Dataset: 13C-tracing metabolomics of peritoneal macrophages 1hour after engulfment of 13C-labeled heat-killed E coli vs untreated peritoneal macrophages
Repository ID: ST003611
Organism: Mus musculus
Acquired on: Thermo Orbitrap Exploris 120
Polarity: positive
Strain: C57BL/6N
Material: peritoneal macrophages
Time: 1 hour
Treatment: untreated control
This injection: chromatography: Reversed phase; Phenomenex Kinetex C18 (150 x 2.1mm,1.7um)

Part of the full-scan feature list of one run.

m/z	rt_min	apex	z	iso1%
130.134	3.66	1.0e5	-	-
139.123	3.66	9.9e4	-	-
108.068	3.66	9.1e4	-	-
127.123	3.66	9.0e4	-	-
134.071	3.66	8.7e4	-	-
144.113	3.66	8.6e4	-	-
129.102	3.66	7.6e4	-	-
115.123	3.66	7.4e4	-	-
130.098	3.66	7.4e4	-	-
100.087	3.66	7.4e4	-	-
158.092	3.66	7.3e4	-	-
210.171	3.66	7.2e4	-	-
135.079	3.66	7.1e4	-	-
127.087	3.66	7.0e4	-	-
141.102	3.66	5.7e4	-	-
725.557	3.67	9.9e5	1	44
728.521	3.67	7.9e5	1	36
768.553	3.67	7.1e5	1	54
756.553	3.67	6.8e5	1	51
768.589	3.67	4.5e5	1	43
804.552	3.67	4.3e5	1	44
832.584	3.67	4.0e5	1	53
740.521	3.67	3.9e5	-	-
830.568	3.67	3.8e5	1	48
794.569	3.67	3.4e5	1	48
835.667	3.67	2.9e5	1	52
828.552	3.67	2.3e5	1	50
740.557	3.67	2.1e5	1	59
742.537	3.67	2.1e5	1	56
816.589	3.67	1.9e5	1	58
788.559	3.67	1.8e5	1	42
790.574	3.67	1.6e5	1	51
83.838	3.67	1.6e5	-	-
672.422	3.67	1.4e5	-	-
856.584	3.67	1.3e5	1	56
848.539	3.67	1.0e5	1	54
545.115	3.67	1.0e5	-	-
858.599	3.67	9.9e4	1	40
714.541	3.67	9.4e4	-	-
86.728	3.67	9.1e4	-	-
850.555	3.67	8.9e4	1	70
854.568	3.67	8.6e4	1	75
814.574	3.67	7.9e4	-	-
840.589	3.67	7.3e4	-	-
842.604	3.67	6.6e4	-	-
425.215	3.67	1.0e6	1	23
179.093	3.67	2.8e5	-	-
822.523	3.67	1.8e5	-	-
160.074	3.67	1.5e5	-	-
202.109	3.67	1.3e5	-	-
146.154	3.67	1.2e5	-	-
511.397	3.67	9.8e4	-	-
176.106	3.67	9.4e4	-	-
194.118	3.67	9.0e4	-	-
177.077	3.67	6.7e4	-	-
116.107	3.68	6.1e5	-	-
131.162	3.68	3.9e5	-	-
122.097	3.68	2.7e5	-	-
213.142	3.68	2.6e5	-	-
421.233	3.68	1.3e5	-	-
107.967	3.68	1.2e5	-	-
79.029	3.68	1.1e5	-	-
685.436	3.68	8.8e4	1	56
218.920	3.68	7.2e4	-	-
118.123	3.68	5.8e5	-	-
121.966	3.68	1.5e5	-	-
243.942	3.68	1.1e5	-	-
105.043	3.68	7.9e4	-	-
689.497	3.68	7.6e4	1	48
809.651	3.68	7.3e4	-	-
615.445	3.68	6.0e4	-	-
158.964	3.69	1.1e6	-	-
116.144	3.69	5.1e5	-	-
557.095	3.69	4.6e5	1	39
294.939	3.69	4.5e5	-	-
144.138	3.69	2.1e5	-	-
216.923	3.69	1.9e5	-	-
326.877	3.69	9.3e4	-	-
467.371	3.69	9.2e4	-	-
69.045	3.69	5.8e5	-	-
362.926	3.69	4.4e5	-	-
141.139	3.69	3.7e5	-	-
430.914	3.69	3.2e5	-	-
772.526	3.69	2.1e5	1	52
167.154	3.69	1.8e5	-	-
823.527	3.69	8.5e4	-	-
566.889	3.69	6.5e4	-	-
103.956	3.69	6.5e4	-	-
143.154	3.69	5.9e4	-	-
150.128	3.69	3.6e5	-	-
498.901	3.69	1.3e5	-	-
242.925	3.69	1.3e5	-	-
560.502	3.69	1.3e5	1	42
797.531	3.69	1.1e5	1	53
796.527	3.69	7.5e4	-	-
860.542	3.69	6.2e4	-	-
610.185	3.70	1.5e5	1	47
201.233	3.70	1.2e5	-	-
128.144	3.70	1.0e5	-	-
176.143	3.70	8.4e4	-	-
